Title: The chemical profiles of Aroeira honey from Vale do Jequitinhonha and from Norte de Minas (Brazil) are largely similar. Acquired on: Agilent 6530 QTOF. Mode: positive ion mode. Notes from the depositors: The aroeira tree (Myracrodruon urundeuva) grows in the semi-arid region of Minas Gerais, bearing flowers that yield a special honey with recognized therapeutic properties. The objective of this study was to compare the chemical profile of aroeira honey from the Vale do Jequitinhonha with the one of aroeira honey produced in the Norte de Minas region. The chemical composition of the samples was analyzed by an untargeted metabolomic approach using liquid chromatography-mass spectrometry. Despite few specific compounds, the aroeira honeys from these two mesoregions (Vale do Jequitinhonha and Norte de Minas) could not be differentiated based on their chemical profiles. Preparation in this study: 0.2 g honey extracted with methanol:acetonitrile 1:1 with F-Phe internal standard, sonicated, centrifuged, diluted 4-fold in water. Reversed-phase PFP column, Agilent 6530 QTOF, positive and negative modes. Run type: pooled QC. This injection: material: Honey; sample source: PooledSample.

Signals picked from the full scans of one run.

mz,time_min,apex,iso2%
185.041,3.39,1.1e3,-
423.090,3.39,1.1e3,-
234.148,3.39,2.5e3,-
158.155,3.39,1.4e3,-
159.024,3.39,1.1e3,-
261.133,3.39,1.1e3,-
122.096,3.40,3.1e3,-
109.944,3.40,1.9e3,-
258.133,3.40,1.6e3,-
102.129,3.40,1.5e3,-
345.060,3.42,4.4e3,-
309.121,3.42,1.4e3,-
125.928,3.42,1.2e3,-
245.067,3.43,1.6e3,-
120.955,3.45,2.0e3,-
114.065,3.45,2.2e3,-
121.029,3.46,2.4e3,-
161.060,3.46,1.8e3,-
217.106,3.46,1.5e3,-
174.992,3.46,1.2e3,-
315.092,3.46,1.1e3,-
112.957,3.46,1.1e3,-
132.104,3.47,1.2e3,-
140.106,3.47,1.1e3,-
116.071,3.48,4.5e3,-
315.155,3.48,1.5e3,-
134.061,3.48,1.4e3,-
144.979,3.49,1.3e3,-
141.958,3.49,1.2e3,-
204.057,3.50,2.2e3,-
260.115,3.50,1.3e3,-
258.109,3.50,1.2e3,-
141.002,3.50,2.8e3,-
154.978,3.50,1.4e3,-
136.062,3.51,1.3e3,-
168.954,3.51,1.1e3,-
393.298,3.52,2.1e3,-
122.968,3.52,1.7e3,-
114.092,3.53,1.2e3,-
325.273,3.53,1.1e3,-
122.097,3.54,3.2e3,-
109.944,3.54,2.0e3,-
122.965,3.54,1.9e3,-
149.060,3.54,1.6e3,-
245.071,3.54,1.1e3,-
122.054,3.55,1.3e3,-
125.929,3.55,1.2e3,-
182.964,3.55,1.1e3,-
297.240,3.56,1.5e3,-
106.972,3.56,1.5e3,-
104.009,3.57,1.9e3,-
146.081,3.57,1.4e3,-
132.003,3.57,1.1e3,-
116.931,3.58,1.1e3,-
294.101,3.59,1.4e3,-
107.069,3.59,1.1e3,-
329.175,3.60,1.1e3,-
217.108,3.60,1.1e3,-
289.090,3.61,1.1e3,-
270.967,3.62,1.5e3,-
218.932,3.62,1.1e3,-
262.130,3.63,1.6e3,-
140.986,3.63,1.6e3,-
254.993,3.63,1.2e3,-
338.342,3.63,1.1e3,-
109.101,3.65,1.2e3,-
383.150,3.65,1.2e3,-
353.302,3.65,1.1e3,-
244.942,3.66,1.9e3,-
166.960,3.66,1.5e3,-
245.065,3.66,1.3e3,-
233.136,3.66,1.1e3,-
196.951,3.67,1.2e3,-
136.062,3.67,1.2e3,-
315.088,3.67,1.2e3,-
137.046,3.69,3.5e3,-
241.944,3.69,2.5e3,-
193.930,3.69,1.5e3,-
223.063,3.69,1.2e3,-
174.127,3.69,1.2e3,-
256.084,3.70,1.9e3,-
110.066,3.70,1.8e3,-
441.298,3.70,1.3e3,-
238.071,3.71,2.4e3,-
315.157,3.71,1.1e3,-
130.050,3.72,4.6e3,-
158.118,3.72,1.1e3,-
122.967,3.72,1.8e3,-
105.034,3.72,1.2e3,-
196.953,3.72,1.2e3,-
212.925,3.72,1.1e3,-
110.069,3.74,1.5e3,-
154.976,3.75,1.3e3,-
122.969,3.76,1.3e3,-
128.071,3.77,1.7e3,-
100.932,3.77,1.6e3,-
309.125,3.79,1.7e3,-
134.941,3.80,1.3e3,-
174.092,3.81,1.1e3,-
382.147,3.82,2.3e3,-
311.139,3.82,1.3e3,-
391.285,3.83,2.4e3,-
216.126,3.83,1.1e3,-
116.071,3.83,2.4e3,-
109.944,3.84,1.5e3,-
124.936,3.84,1.1e3,-
112.998,3.85,1.2e3,-
312.232,3.85,1.1e3,-
126.947,3.86,1.1e3,-
234.149,3.87,3.1e3,-
141.002,3.87,2.1e3,-
112.957,3.88,1.4e3,-
122.948,3.88,1.2e3,-
180.976,3.88,1.7e3,-
315.160,3.88,1.3e3,-
152.071,3.88,1.2e3,-
158.996,3.89,1.2e3,-
234.909,3.90,1.2e3,-
233.137,3.90,1.1e3,-
339.128,3.91,3.4e3,-
138.964,3.91,3.2e3,-
145.049,3.91,1.1e3,-
130.992,3.92,1.3e3,-
150.115,3.93,1.5e3,-
113.035,3.93,3.1e3,-
414.270,3.93,2.0e3,-
116.931,3.93,1.3e3,-
198.932,3.95,1.1e3,-
128.952,3.96,1.8e3,-
167.033,3.96,1.4e3,-
137.046,3.97,3.2e3,-
158.999,3.97,1.1e3,-
207.030,3.98,1.3e3,-
216.123,3.98,1.2e3,-
138.058,3.99,1.1e3,-
303.069,4.00,2.8e3,-
122.056,4.00,1.8e3,-
128.073,4.00,1.4e3,-
244.941,4.01,1.7e3,-
102.128,4.01,1.3e3,-
152.982,4.02,1.5e3,-
279.160,4.03,1.6e3,-
315.157,4.03,1.4e3,-
152.903,4.04,3.6e3,-
236.148,4.05,2.5e3,-
100.957,4.05,1.4e3,-
303.150,4.05,1.1e3,-
102.944,4.06,1.4e3,-
128.071,4.06,1.3e3,-
168.950,4.08,1.2e3,-
122.948,4.10,1.2e3,-
122.096,4.13,3.2e3,-
122.967,4.13,2.2e3,-
128.950,4.13,1.5e3,-
127.076,4.13,1.2e3,-
254.993,4.13,1.1e3,-
161.060,4.14,1.9e3,-
109.945,4.14,1.7e3,-
127.073,4.15,1.2e3,-
216.122,4.15,1.1e3,-
297.244,4.16,1.1e3,-
441.298,4.17,1.2e3,-
267.058,4.17,1.2e3,-
111.045,4.17,1.1e3,-
407.116,4.18,1.1e3,-
113.035,4.19,3.5e3,-
122.948,4.19,1.1e3,-
273.096,4.20,1.8e3,-
142.993,4.21,1.2e3,-
254.958,4.22,1.3e3,-
188.998,4.22,1.2e3,-
337.044,4.22,1.2e3,-
126.968,4.22,1.2e3,-
315.159,4.22,1.1e3,-
275.111,4.24,4.8e3,-
156.981,4.24,3.7e3,-
204.056,4.25,1.2e3,-
196.951,4.25,1.1e3,-
181.000,4.25,1.1e3,-
250.880,4.27,1.3e3,-
218.930,4.27,1.3e3,-
140.984,4.28,1.2e3,-
132.003,4.28,1.1e3,-
234.149,4.29,2.6e3,-
382.148,4.29,1.9e3,-
122.964,4.30,1.6e3,-
273.185,4.32,1.1e3,-
168.951,4.36,1.2e3,-
140.957,4.37,3.0e3,-
116.931,4.37,1.4e3,-
109.944,4.38,2.1e3,-
149.058,4.38,1.8e3,-
246.085,4.38,1.1e3,-
311.139,4.39,1.1e3,-
122.947,4.41,1.2e3,-
279.157,4.42,1.5e3,-
122.968,4.43,1.5e3,-
441.801,4.43,1.1e3,-
112.971,4.43,1.1e3,-
120.954,4.46,3.0e3,-
312.232,4.46,1.1e3,-
273.096,4.47,2.5e3,-
353.304,4.47,1.1e3,-
130.992,4.49,1.2e3,-
134.893,4.50,2.5e3,-
126.055,4.50,1.4e3,-
141.960,4.51,1.2e3,-
196.954,4.51,1.1e3,-
339.128,4.52,3.0e3,-
122.969,4.52,1.6e3,-
943.991,4.52,1.1e3,-
311.140,4.53,1.3e3,-
140.956,4.53,2.8e3,-
198.930,4.54,1.5e3,-
134.942,4.54,1.1e3,-
234.908,4.55,1.6e3,-
142.949,4.55,1.5e3,-
109.944,4.57,2.3e3,-
122.965,4.57,2.2e3,-
125.927,4.57,1.6e3,-
122.096,4.58,3.2e3,-
121.029,4.58,2.6e3,-
250.881,4.58,1.3e3,-
218.931,4.58,1.3e3,-
207.032,4.58,1.3e3,-
315.157,4.59,1.7e3,-
107.069,4.60,1.4e3,-
258.137,4.60,1.4e3,-
303.147,4.60,1.2e3,-
230.138,4.61,1.6e3,-
230.141,4.62,1.7e3,-
157.007,4.62,1.3e3,-
179.071,4.63,1.1e3,-
146.061,4.64,1.6e3,-
365.105,4.64,1.3e3,-
124.962,4.64,1.3e3,-
316.995,4.64,1.8e3,-
135.081,4.64,1.1e3,-
126.986,4.64,1.1e3,-
258.133,4.65,1.3e3,-
175.920,4.66,2.1e3,-
273.185,4.67,1.3e3,-
414.268,4.67,1.3e3,-
112.955,4.69,1.6e3,-
119.035,4.70,1.6e3,-
282.133,4.70,1.5e3,-
279.160,4.71,1.5e3,-
137.964,4.72,1.3e3,-
217.108,4.73,1.1e3,-
109.102,4.73,1.1e3,-
236.149,4.74,1.1e3,-
109.029,4.74,1.1e3,-
128.952,4.74,2.1e3,-
152.981,4.74,1.3e3,-
116.932,4.76,1.3e3,-
141.959,4.77,1.4e3,-
295.159,4.78,1.9e3,-
100.932,4.79,1.6e3,-
346.138,4.79,1.1e3,-
166.959,4.80,1.9e3,-
278.151,4.81,1.3e3,-
132.003,4.81,1.1e3,-
345.138,4.84,4.7e3,-
109.944,4.85,1.4e3,-
138.091,4.85,1.4e3,-
275.110,4.85,1.1e3,-
122.967,4.86,1.9e3,-
111.045,4.86,1.5e3,-
237.087,4.87,3.2e3,-
234.909,4.87,1.4e3,-
236.152,4.87,1.1e3,-
328.130,4.88,2.8e3,-
122.096,4.88,2.4e3,-
148.040,4.89,1.3e3,-
244.942,4.90,2.0e3,-
298.132,4.90,1.1e3,-
122.947,4.90,1.1e3,-
144.101,4.91,1.4e3,-
346.141,4.91,1.3e3,-
280.118,4.91,2.7e3,-
279.158,4.91,1.9e3,-
128.050,4.91,1.3e3,-
116.931,4.91,1.2e3,-
308.113,4.92,3.8e3,-
366.116,4.94,3.4e3,-
100.956,4.94,1.5e3,-
109.029,4.95,1.1e3,-
188.879,4.96,1.1e3,-
297.240,4.96,1.7e3,-
167.033,4.96,1.5e3,-
342.155,4.96,1.4e3,-
278.147,4.96,1.1e3,-
148.076,4.97,1.1e3,-
132.102,4.98,3.8e3,-
154.975,4.98,1.3e3,-
300.145,4.99,2.7e3,-
183.083,4.99,1.1e3,-
128.071,5.00,2.1e3,-
220.029,5.00,1.7e3,-
216.124,5.00,1.3e3,-
138.061,5.00,1.1e3,-
109.943,5.01,2.1e3,-
309.121,5.01,1.8e3,-
125.929,5.01,1.4e3,-
110.071,5.01,1.6e3,-
138.058,5.01,1.1e3,-
361.112,5.01,1.1e3,-
107.049,5.02,3.6e3,-
118.066,5.02,3.2e3,-
105.044,5.02,1.9e3,-
122.069,5.02,1.5e3,-
109.065,5.03,2.8e3,-
329.173,5.03,1.8e3,-
110.069,5.03,1.7e3,-
122.066,5.03,1.7e3,-
282.134,5.04,3.9e3,-
137.060,5.04,3.9e3,-
103.055,5.04,2.5e3,-
316.137,5.04,2.4e3,-
365.105,5.04,2.3e3,-
204.061,5.04,1.4e3,-
232.154,5.05,2.0e3,-
122.024,5.05,1.5e3,-
108.081,5.05,1.2e3,-
318.006,5.05,1.2e3,-
143.034,5.07,2.4e3,-
140.956,5.08,3.1e3,-
114.067,5.08,2.1e3,-
161.064,5.08,1.9e3,-
456.204,5.10,1.2e3,-
108.940,5.10,1.2e3,-
314.092,5.10,1.1e3,-
309.120,5.11,1.3e3,-
168.952,5.11,1.1e3,-
441.801,5.11,1.1e3,-
258.134,5.12,4.3e3,-
141.002,5.12,2.6e3,-
265.024,5.12,1.3e3,-
193.930,5.12,1.9e3,-
234.907,5.12,1.4e3,-
273.095,5.13,4.2e3,-
137.965,5.13,1.4e3,-
248.150,5.14,2.6e3,-
316.139,5.16,2.0e3,-
254.994,5.18,1.2e3,-
161.062,5.18,2.2e3,-
127.039,5.18,2.0e3,-
316.135,5.19,1.7e3,-
278.150,5.19,1.4e3,-
311.138,5.19,1.3e3,-
122.947,5.23,1.1e3,-
122.057,5.23,1.1e3,-
338.342,5.23,1.3e3,-
110.956,5.24,1.1e3,-
506.187,5.26,3.6e3,-
180.979,5.26,1.3e3,-
189.066,5.26,1.3e3,-
136.075,5.27,2.0e3,-
414.270,5.27,2.0e3,-
278.149,5.28,1.4e3,-
149.062,5.28,1.1e3,-
229.155,5.28,4.1e3,-
244.942,5.28,2.2e3,-
300.144,5.28,1.5e3,-
309.123,5.29,1.4e3,-
144.102,5.29,1.4e3,-
150.092,5.31,2.4e3,-
234.909,5.31,1.3e3,-
441.805,5.31,1.3e3,-
296.116,5.31,1.2e3,-
203.081,5.32,1.5e3,-
296.112,5.32,1.2e3,-
130.065,5.33,1.6e3,-
132.044,5.34,1.3e3,-
131.930,5.34,3.9e3,-
122.967,5.34,2.1e3,-
175.086,5.34,1.3e3,-
157.075,5.34,1.2e3,-
158.060,5.35,1.4e3,-
150.112,5.36,1.7e3,-
241.155,5.37,3.2e3,-
391.284,5.37,2.0e3,-
186.966,5.37,1.2e3,-
125.023,5.37,1.1e3,-
217.107,5.39,1.2e3,-
170.995,5.40,1.1e3,-
382.145,5.41,2.0e3,-
141.957,5.41,1.2e3,-
207.032,5.41,1.1e3,-
330.158,5.41,1.1e3,-
181.097,5.42,2.5e3,-
284.151,5.43,1.1e3,-
178.098,5.44,1.5e3,-
446.797,5.44,1.2e3,-
287.110,5.45,3.1e3,-
233.156,5.45,2.4e3,-
118.065,5.45,1.2e3,-
148.040,5.45,1.2e3,-
457.209,5.45,1.1e3,-
128.050,5.45,1.9e3,-
